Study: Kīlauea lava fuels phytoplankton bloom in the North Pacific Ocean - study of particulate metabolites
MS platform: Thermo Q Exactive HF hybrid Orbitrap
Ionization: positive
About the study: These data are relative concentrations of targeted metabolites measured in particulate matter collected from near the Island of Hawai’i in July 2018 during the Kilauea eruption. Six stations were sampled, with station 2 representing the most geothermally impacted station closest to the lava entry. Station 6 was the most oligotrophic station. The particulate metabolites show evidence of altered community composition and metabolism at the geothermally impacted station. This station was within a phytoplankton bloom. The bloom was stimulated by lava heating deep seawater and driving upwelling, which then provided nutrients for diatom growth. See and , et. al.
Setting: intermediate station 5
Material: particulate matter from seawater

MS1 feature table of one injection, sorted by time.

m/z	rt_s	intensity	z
140.0342	64	7.2e4	-
151.0753	64	5.9e4	-
219.0538	64	4.9e4	-
191.9266	64	4.3e4	-
257.1859	65	7.8e5	1
127.0503	65	2.0e5	-
110.5220	65	1.5e5	-
219.1338	65	1.4e5	-
196.0464	65	9.0e4	-
209.1019	65	7.2e4	-
183.9884	65	6.7e4	-
177.0133	65	5.1e4	-
94.5467	65	3.6e5	-
148.1120	65	4.8e4	-
121.0650	65	4.7e4	-
127.0391	65	4.4e4	-
181.1272	65	5.0e5	1
147.9897	65	6.7e4	-
180.5743	65	5.8e4	-
101.0714	65	4.7e4	-
306.0808	65	1.9e5	-
225.0869	65	6.6e4	-
284.0989	66	7.6e5	1
186.0385	66	2.3e5	-
289.0840	66	1.9e5	-
263.1495	66	1.3e5	-
294.1811	66	1.1e5	-
224.0916	66	1.0e5	-
99.0140	66	9.7e4	-
144.1382	66	8.3e4	-
112.0508	66	8.0e4	-
195.0685	66	7.6e4	-
217.1545	66	6.1e4	-
192.1130	66	6.0e4	-
177.0546	66	1.7e5	-
189.1233	66	1.2e5	-
343.1500	66	6.4e4	-
225.1233	66	5.0e4	-
126.0054	66	4.1e4	-
156.0266	66	1.9e5	-
134.0448	66	1.1e5	-
210.1237	66	7.2e4	-
170.9936	66	4.1e4	-
109.0922	67	7.3e4	-
246.1448	67	7.0e4	-
101.0533	67	4.0e4	-
223.0634	67	3.8e4	-
127.1248	67	2.9e5	-
173.1302	67	2.8e5	-
218.1749	67	7.6e4	-
181.0838	67	4.4e4	-
165.0908	67	4.4e4	-
187.1440	67	5.4e4	-
330.8627	67	3.9e4	-
198.8621	67	3.5e4	-
103.0546	68	2.5e5	-
189.9590	68	1.5e5	-
149.0597	68	8.5e4	-
107.0495	68	6.5e4	-
131.0492	68	5.1e4	-
404.8191	68	4.2e4	-
162.1044	68	3.7e4	-
160.0226	68	5.6e4	-
112.0760	68	4.7e4	-
94.5466	69	2.6e5	-
188.1645	69	3.0e5	-
260.1605	69	1.1e5	-
230.0593	69	8.7e4	-
181.0259	69	7.5e4	-
185.1173	69	4.9e4	-
291.1413	69	4.5e4	-
162.0774	69	2.4e5	-
307.1264	69	7.7e4	-
181.0859	69	3.7e4	-
282.8347	69	3.5e4	-
110.5220	70	1.5e5	-
233.1495	70	1.1e5	-
143.0703	70	8.8e4	-
344.2179	70	5.3e4	-
194.1287	70	5.1e4	-
105.0702	70	4.7e4	-
152.9471	70	4.7e4	-
155.9746	70	4.0e4	-
252.1091	70	5.4e5	1
200.1644	70	9.5e4	-
203.1390	70	1.6e5	-
183.9883	70	6.7e4	-
117.9547	70	4.0e4	-
249.9456	70	3.6e4	-
141.9834	71	7.2e4	-
123.0490	71	4.1e4	-
99.0140	71	7.1e4	-
187.0941	71	6.7e4	-
313.1758	71	5.3e4	-
233.9666	71	3.6e4	-
154.9802	71	3.3e4	-
160.0226	71	5.4e4	-
213.2832	71	3.9e4	-
214.9004	71	3.6e4	-
213.1848	71	3.5e4	-
177.9466	71	3.3e4	-
166.9431	72	7.1e4	-
101.0533	72	4.7e4	-
195.9587	72	1.4e5	-
131.9299	72	1.3e5	-
213.9693	72	7.8e4	-
97.0081	72	5.4e4	-
223.0635	72	3.8e4	-
160.0968	72	3.8e4	-
182.0673	72	8.7e5	1
180.0516	72	1.6e5	-
198.0622	72	1.3e5	-
181.0971	72	7.8e4	-
204.0492	72	6.0e4	-
181.0594	72	5.4e4	-
107.9508	72	4.8e4	-
238.0673	72	4.2e4	-
154.0723	72	3.7e4	-
319.8794	72	3.6e4	-
180.1594	73	1.8e5	-
117.0913	73	1.2e5	-
152.1281	73	7.6e4	-
165.0909	73	4.4e4	-
115.0393	73	4.3e4	-
322.1875	73	9.0e4	-
183.9882	73	6.3e4	-
160.0224	73	5.0e4	-
167.1431	73	3.8e4	-
151.9785	73	3.7e4	-
121.0650	73	3.6e4	-
197.1536	73	3.6e4	-
176.9274	73	3.6e4	-
174.9765	73	3.6e4	-
197.1173	73	3.4e4	-
194.1226	73	7.1e4	-
269.1132	73	6.2e4	-
105.0702	73	4.2e4	-
354.0887	73	3.8e4	-
137.0458	74	3.6e5	-
311.2077	74	1.3e5	-
184.5399	74	4.1e4	-
173.0809	74	3.9e4	-
235.0998	74	8.9e4	-
156.0141	74	3.6e4	-
179.0636	74	3.5e4	-
171.0627	74	3.4e4	-
297.1921	74	2.3e5	1
223.0965	74	1.4e5	-
98.0140	74	6.5e4	-
195.1016	74	4.9e4	-
181.0856	74	4.3e4	-
214.9001	74	3.9e4	-
263.9259	74	3.6e4	-
216.0963	75	1.3e5	-
236.9852	75	1.3e5	-
116.9722	75	8.1e4	-
183.9881	75	6.5e4	-
213.2834	75	4.0e4	-
131.9743	75	8.7e5	-
210.0584	75	4.1e5	-
219.0474	75	4.1e5	-
149.9404	75	2.8e5	-
239.1027	75	5.7e4	-
167.0701	75	4.7e4	-
159.9691	75	5.1e5	-
313.2233	75	2.5e5	1
122.0602	75	2.3e5	-
139.0754	75	1.5e5	-
149.0449	75	9.9e4	-
216.0938	75	9.2e4	-
262.1478	75	3.8e4	-
161.9695	75	3.6e4	-
296.6055	76	8.7e4	-
237.9195	76	4.1e4	-
139.9632	76	3.4e4	-
172.9774	76	7.2e4	-
98.0605	76	6.7e4	-
119.0494	76	6.0e4	-
111.0607	76	5.5e4	-
183.1379	76	3.9e4	-
170.9936	76	3.7e4	-
148.9770	76	5.5e5	-
141.9586	76	4.9e5	-
261.1444	76	3.0e5	-
125.9612	76	6.3e4	-
135.9454	76	4.0e4	-
144.1019	76	3.9e4	-
90.9482	77	1.2e5	-
118.9676	77	3.5e4	-
114.9718	77	1.9e5	-
99.0141	77	8.8e4	-
100.0332	77	3.5e4	-
214.0639	77	4.5e4	-
167.0691	77	4.4e4	-
271.2016	77	4.2e4	-
183.0993	78	5.8e4	-
105.0703	78	3.8e4	-
110.5220	78	1.7e5	-
157.9738	78	3.4e4	-
256.1754	78	8.3e5	1
99.0445	78	2.4e5	-
122.0602	78	2.1e5	-
277.1048	78	5.2e4	-
122.0369	78	3.7e4	-
284.2067	79	5.6e5	1
253.1182	79	7.6e4	-
165.0910	79	5.3e4	-
195.1379	79	3.5e4	-
95.5460	79	3.5e4	-
141.9834	79	7.7e4	-
382.8372	79	4.8e4	-
158.0812	79	4.3e4	-
201.1097	79	2.5e5	-
213.1961	79	1.5e5	-
110.5219	79	1.3e5	-
216.9396	79	3.7e4	-
126.0414	79	3.4e4	-
290.0859	80	8.1e4	-
200.9912	80	4.9e4	-
268.1040	80	3.7e5	1
270.1548	80	9.2e4	-
310.1398	80	4.7e4	-
231.1201	80	4.7e4	-
180.5745	80	4.6e4	-
298.1860	80	4.5e4	-
173.9584	80	3.7e4	-
275.1101	80	2.3e5	-
253.1282	80	1.1e5	-
160.0228	80	6.3e4	-
283.1290	80	5.9e4	-
110.5219	81	1.5e5	-
223.1077	81	3.8e4	-
116.0167	81	1.6e5	-
232.1544	81	5.5e4	-
135.9651	81	4.8e4	-
94.5462	82	2.3e5	-
150.0852	82	6.2e4	-
172.9961	82	3.9e4	-
127.0504	82	8.1e4	-
180.5745	82	4.7e4	-
367.2342	83	5.1e4	-
125.0711	83	4.7e4	-
129.0546	83	4.4e4	-
170.0270	83	9.6e4	-
141.9834	83	7.0e4	-
271.2016	83	4.8e4	-
208.1333	83	4.8e4	-
113.0359	83	3.6e4	-
157.0859	83	9.9e4	-
225.1233	83	4.3e4	-
289.0894	83	4.2e4	-
285.1557	83	4.0e4	-
159.0062	83	3.4e4	-
94.5466	84	2.2e5	-
237.1233	84	4.4e4	-
95.5460	84	3.4e4	-
141.9835	85	6.9e4	-
173.9579	85	4.5e4	-
226.0386	85	5.9e4	-
161.0961	85	4.8e4	-
178.0723	85	4.1e5	1
123.1170	85	9.1e4	-
345.2020	85	7.5e4	-
166.0863	85	6.4e4	-
210.0611	85	4.2e4	-
359.1813	86	9.3e4	-
311.1238	86	6.9e4	-
279.1640	86	4.9e4	-
153.1022	86	4.5e4	-
186.1853	86	3.8e4	-
200.0544	86	3.8e4	-
160.0226	86	5.1e4	-
114.4977	86	4.5e4	-
311.2078	86	2.6e5	1
110.5220	87	1.8e5	-
160.0227	87	5.4e4	-
105.0372	87	5.0e4	-
176.9521	87	4.0e4	-
179.1067	87	3.5e4	-
216.0962	87	1.3e5	-
167.0700	87	3.6e4	-
172.9961	87	3.5e4	-
94.5463	87	2.1e5	-
309.1922	87	8.1e4	-
200.9910	87	5.5e4	-
111.5222	87	4.8e4	-
174.9765	87	3.8e4	-
130.0653	87	3.6e4	-
246.0366	88	2.2e5	-
180.5746	88	5.7e4	-
97.0401	88	3.5e4	-
247.1666	88	3.2e5	1
225.1233	88	1.8e5	-
213.2834	88	4.8e4	-
214.9001	88	4.6e4	-
139.9633	88	3.5e4	-
182.1176	88	3.5e4	-
172.1525	88	3.5e4	-
200.9723	88	1.7e5	-
230.0594	88	1.5e5	-
124.0871	88	1.0e5	-
141.9834	88	6.8e4	-
105.0339	88	3.4e4	-
181.0849	89	3.6e4	-
142.0863	89	3.6e4	-
241.1183	89	1.3e5	-
128.9509	90	6.0e5	-
229.1548	90	7.3e4	-
403.1211	90	6.2e4	-
103.0323	90	4.0e4	-
137.0268	90	3.4e4	-
156.9660	90	1.1e5	-
180.5745	90	4.4e4	-
172.9962	90	3.9e4	-
141.9834	90	8.0e4	-
170.0812	90	4.9e4	-
111.5216	90	4.4e4	-
167.0696	90	4.3e4	-
118.9676	90	3.7e4	-
248.1315	91	1.9e5	-
111.9687	91	1.6e5	-
253.1183	91	1.4e5	-
201.1098	91	4.4e4	-
181.1273	91	4.8e5	1
174.9566	91	9.9e4	-
127.0391	91	6.1e4	-
154.9669	91	3.8e4	-
164.1009	91	9.0e4	-
169.1273	91	5.7e4	-
222.6092	91	5.2e4	-
138.0883	91	4.6e4	-
213.1849	91	3.4e4	-
286.1280	92	1.4e5	-
180.5745	92	5.4e4	-
167.0695	92	3.8e4	-
180.1211	92	3.7e4	-
191.9780	92	4.2e4	-
113.0170	92	3.5e4	-
120.0810	92	4.6e4	-
223.1077	93	1.1e5	-
196.0830	93	8.2e5	1
212.0777	93	4.1e4	-
171.0992	94	4.1e5	1
149.0961	94	3.4e4	-
149.1173	94	7.3e4	-
111.5219	94	4.6e4	-
194.1751	94	4.3e4	-
209.9873	94	3.9e4	-
128.0708	94	3.4e4	-
191.9561	94	6.1e4	-
173.9596	94	4.4e4	-
280.1293	94	4.1e4	-
123.0555	95	3.5e4	-
180.5746	95	4.5e4	-
141.9834	95	9.6e4	-
99.0141	96	8.6e4	-
107.9508	96	3.9e4	-
172.9961	96	3.9e4	-
94.5461	96	1.7e5	-
160.0228	96	7.1e4	-
126.9556	96	4.6e4	-
207.1241	96	4.2e4	-
126.0055	96	3.5e4	-
163.0423	97	1.6e5	-
208.1194	97	1.2e5	-
169.9976	97	6.9e4	-
172.9959	97	4.5e4	-
107.0495	97	3.7e4	-
231.1703	97	1.3e5	-
182.1176	97	9.8e4	-
305.1570	98	9.2e5	1
194.0673	98	4.1e5	1
328.2330	98	4.0e5	1
225.1233	98	3.2e5	1
141.9834	98	8.1e4	-
298.1107	98	7.3e4	-
265.1157	98	4.8e4	-
108.5179	98	4.7e4	-
288.1918	98	3.3e4	-
321.1310	98	4.0e4	-
111.5221	99	5.0e4	-
129.0547	99	4.3e4	-
168.0655	99	4.0e4	-
141.9833	99	7.4e4	-
97.9692	99	3.4e4	-
237.1233	100	1.2e5	-
294.1448	100	6.7e4	-
148.5224	100	5.5e4	-
213.2834	100	4.6e4	-
319.1363	100	1.0e5	-
135.9702	100	3.4e4	-
342.2122	100	3.3e4	-
314.1809	101	1.9e5	-
297.1544	101	5.8e4	-
360.2129	101	4.8e4	-
155.9746	101	4.1e4	-
306.8517	101	3.4e4	-
99.0141	101	9.4e4	-
267.1339	101	5.8e4	-
172.9959	101	4.1e4	-
